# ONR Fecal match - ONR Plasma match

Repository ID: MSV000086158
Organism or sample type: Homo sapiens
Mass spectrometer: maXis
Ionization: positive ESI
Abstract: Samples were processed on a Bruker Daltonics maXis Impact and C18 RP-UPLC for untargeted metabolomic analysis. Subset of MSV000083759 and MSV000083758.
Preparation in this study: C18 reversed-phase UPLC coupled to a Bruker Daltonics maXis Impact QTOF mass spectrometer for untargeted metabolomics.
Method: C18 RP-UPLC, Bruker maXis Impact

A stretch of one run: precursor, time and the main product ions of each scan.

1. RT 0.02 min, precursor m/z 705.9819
84.9594 (44), 226.9483 (44), 602.0175 (307), 644.0099 (999), 645.0204 (100), 685.9677 (68), 705.9811 (432)

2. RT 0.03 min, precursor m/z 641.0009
602.0204 (999)

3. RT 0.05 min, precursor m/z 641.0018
602.0256 (999), 603.0219 (144)

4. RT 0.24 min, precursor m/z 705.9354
84.9127 (130), 86.9097 (68), 164.9273 (63), 203.0514 (205), 365.1040 (999), 366.1106 (85), 367.1084 (39)

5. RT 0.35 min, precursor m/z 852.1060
227.0879 (22), 231.0839 (999), 232.0854 (104), 644.0129 (547), 645.0134 (106)

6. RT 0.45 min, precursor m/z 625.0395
331.9539 (13), 351.9590 (11), 393.9702 (25), 413.9780 (15), 415.9725 (16), 455.9879 (23), 475.9940 (24), 477.9899 (41), 540.0065 (115), 541.0073 (15), 558.0172 (35), 622.0292 (999), 623.0317 (176)

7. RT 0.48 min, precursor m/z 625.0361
331.9548 (17), 393.9705 (29), 413.9780 (20), 415.9729 (18), 455.9878 (22), 475.9934 (28), 477.9887 (47), 540.0059 (121), 541.0102 (17), 558.0163 (41), 622.0286 (999), 623.0314 (166)

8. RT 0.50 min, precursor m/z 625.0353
289.9429 (11), 331.9546 (15), 393.9704 (28), 413.9762 (19), 415.9724 (19), 455.9887 (21), 475.9933 (30), 477.9890 (48), 540.0065 (119), 541.0091 (15), 558.0167 (38), 622.0289 (999), 623.0313 (173)

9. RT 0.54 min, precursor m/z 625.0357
331.9525 (13), 351.9598 (10), 393.9713 (22), 413.9764 (15), 415.9717 (14), 455.9883 (20), 475.9938 (24), 477.9889 (39), 540.0065 (109), 541.0089 (15), 558.0170 (34), 622.0289 (999), 623.0321 (176)

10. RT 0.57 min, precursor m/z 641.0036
582.0163 (157), 602.0230 (999)

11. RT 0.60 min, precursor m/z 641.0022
307.4954 (155), 602.0246 (999), 603.0239 (266)

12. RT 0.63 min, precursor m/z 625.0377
331.9536 (14), 351.9603 (11), 393.9716 (26), 413.9772 (16), 415.9741 (15), 455.9878 (22), 475.9933 (25), 477.9898 (42), 540.0063 (118), 541.0105 (15), 558.0162 (34), 622.0286 (999), 623.0317 (182)

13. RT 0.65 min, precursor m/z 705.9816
84.9613 (49), 226.9469 (48), 602.0269 (156), 644.0103 (999), 645.0145 (148), 685.9790 (42), 705.9822 (238)

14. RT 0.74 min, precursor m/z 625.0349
331.9546 (12), 393.9704 (25), 413.9768 (16), 415.9724 (16), 455.9882 (23), 475.9946 (23), 477.9897 (43), 540.0063 (115), 541.0082 (15), 558.0173 (37), 622.0289 (999), 623.0316 (174)

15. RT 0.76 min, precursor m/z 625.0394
331.9538 (14), 393.9703 (23), 413.9783 (16), 415.9730 (14), 455.9872 (19), 475.9929 (25), 477.9897 (43), 540.0060 (107), 541.0085 (15), 558.0162 (39), 622.0284 (999), 623.0320 (170)

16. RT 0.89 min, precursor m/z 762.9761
140.0678 (999), 141.0684 (89), 539.9998 (55), 644.0128 (86), 677.9614 (115), 678.9709 (53), 695.9714 (70), 696.9712 (62), 721.9665 (81), 739.9555 (121), 740.9536 (55)

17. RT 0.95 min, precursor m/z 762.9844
140.0675 (999), 602.0244 (84), 603.0297 (58), 677.9578 (141), 678.9741 (55), 695.9837 (135), 721.9528 (109), 739.9712 (136)

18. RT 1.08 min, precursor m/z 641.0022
461.8390 (232), 517.9993 (165), 582.0236 (179), 602.0215 (999), 603.0170 (129), 617.9651 (120)

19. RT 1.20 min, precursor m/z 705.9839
84.9597 (53), 90.9760 (75), 582.0230 (48), 602.0234 (322), 622.0347 (59), 644.0076 (999), 645.0107 (159), 685.9792 (75), 705.9789 (737)

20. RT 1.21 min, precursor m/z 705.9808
226.9534 (76), 582.0115 (61), 602.0240 (183), 622.0284 (51), 644.0098 (999), 645.0192 (159), 685.9858 (64), 705.9792 (411)

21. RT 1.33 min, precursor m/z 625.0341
331.9524 (13), 351.9608 (10), 393.9712 (27), 413.9769 (15), 415.9732 (15), 455.9864 (21), 475.9940 (23), 477.9891 (45), 540.0058 (122), 541.0085 (15), 558.0168 (38), 622.0286 (999), 623.0312 (178)

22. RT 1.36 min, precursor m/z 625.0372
331.9539 (11), 351.9604 (11), 393.9705 (20), 413.9761 (15), 415.9719 (17), 455.9878 (22), 475.9949 (25), 477.9891 (46), 540.0060 (118), 541.0098 (15), 558.0170 (37), 622.0289 (999), 623.0314 (179)

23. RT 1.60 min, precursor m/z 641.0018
298.8958 (161), 582.0171 (293), 602.0207 (999), 603.0164 (258)

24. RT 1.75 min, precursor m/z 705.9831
602.0258 (287), 603.0234 (95), 644.0091 (999), 645.0104 (146), 685.9694 (52), 705.9795 (298)

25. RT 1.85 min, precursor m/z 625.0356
331.9546 (14), 393.9716 (27), 413.9772 (17), 415.9722 (14), 455.9879 (21), 475.9934 (27), 477.9889 (48), 540.0062 (123), 541.0094 (17), 558.0164 (38), 622.0287 (999), 623.0318 (182)

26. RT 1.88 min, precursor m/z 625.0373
331.9546 (15), 393.9706 (24), 413.9762 (16), 415.9732 (16), 455.9887 (22), 475.9925 (26), 477.9898 (43), 540.0071 (118), 541.0106 (16), 558.0165 (36), 622.0289 (999), 623.0317 (183)

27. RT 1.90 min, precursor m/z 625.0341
331.9536 (16), 351.9606 (12), 393.9700 (31), 413.9765 (21), 415.9743 (17), 455.9882 (28), 475.9935 (30), 477.9894 (49), 540.0060 (125), 541.0106 (17), 558.0167 (39), 622.0287 (999), 623.0317 (177)

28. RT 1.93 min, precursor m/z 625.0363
331.9542 (14), 393.9711 (26), 413.9767 (15), 415.9721 (15), 455.9892 (18), 475.9932 (25), 477.9904 (43), 540.0060 (108), 541.0086 (14), 558.0177 (35), 622.0288 (999), 623.0316 (176)

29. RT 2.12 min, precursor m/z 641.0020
602.0214 (999), 603.0270 (195)

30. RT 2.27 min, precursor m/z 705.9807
562.0187 (56), 582.0132 (62), 602.0225 (383), 622.0218 (97), 644.0129 (999), 645.0098 (168), 665.9758 (55), 685.9793 (55), 705.9776 (562)

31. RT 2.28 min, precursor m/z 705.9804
582.0193 (76), 602.0219 (287), 603.0186 (52), 622.0281 (40), 644.0106 (999), 645.0179 (147), 646.0279 (45), 685.9790 (51), 705.9823 (443)

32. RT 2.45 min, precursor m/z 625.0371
331.9527 (14), 393.9716 (20), 413.9768 (15), 415.9727 (14), 455.9868 (21), 475.9931 (24), 477.9897 (39), 540.0060 (115), 541.0089 (16), 558.0156 (35), 622.0284 (999), 623.0312 (179)

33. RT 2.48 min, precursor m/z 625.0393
331.9535 (14), 393.9716 (24), 413.9767 (17), 415.9734 (16), 455.9875 (23), 475.9948 (25), 477.9893 (42), 540.0061 (116), 541.0077 (14), 558.0167 (37), 622.0290 (999), 623.0321 (169)

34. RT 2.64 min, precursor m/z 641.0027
602.0235 (999), 603.0349 (210)

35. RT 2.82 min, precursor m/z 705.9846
602.0219 (160), 644.0099 (999), 645.0115 (223), 705.9786 (332)

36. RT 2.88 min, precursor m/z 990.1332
216.9270 (38), 226.9561 (54), 369.1164 (999), 370.1186 (186), 371.1169 (54), 644.0075 (267), 645.0144 (79)

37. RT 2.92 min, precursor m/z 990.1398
90.9762 (18), 226.9509 (24), 369.1164 (999), 370.1191 (180), 371.1222 (37), 387.1297 (28), 644.0113 (228), 645.0113 (30)

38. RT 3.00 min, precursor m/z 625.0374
331.9538 (12), 393.9714 (25), 413.9760 (14), 415.9731 (14), 455.9883 (23), 475.9935 (25), 477.9888 (43), 540.0063 (108), 541.0092 (15), 558.0174 (34), 622.0287 (999), 623.0314 (171)

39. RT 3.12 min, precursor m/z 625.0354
331.9543 (13), 351.9607 (12), 393.9715 (22), 413.9773 (14), 415.9727 (14), 455.9879 (23), 475.9948 (24), 477.9901 (45), 540.0062 (111), 541.0075 (16), 558.0169 (35), 622.0290 (999), 623.0319 (177)

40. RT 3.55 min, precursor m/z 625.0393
331.9534 (12), 393.9708 (24), 413.9754 (15), 415.9713 (16), 455.9878 (21), 475.9952 (23), 477.9893 (41), 540.0063 (114), 541.0082 (15), 558.0172 (34), 622.0290 (999), 623.0320 (179)
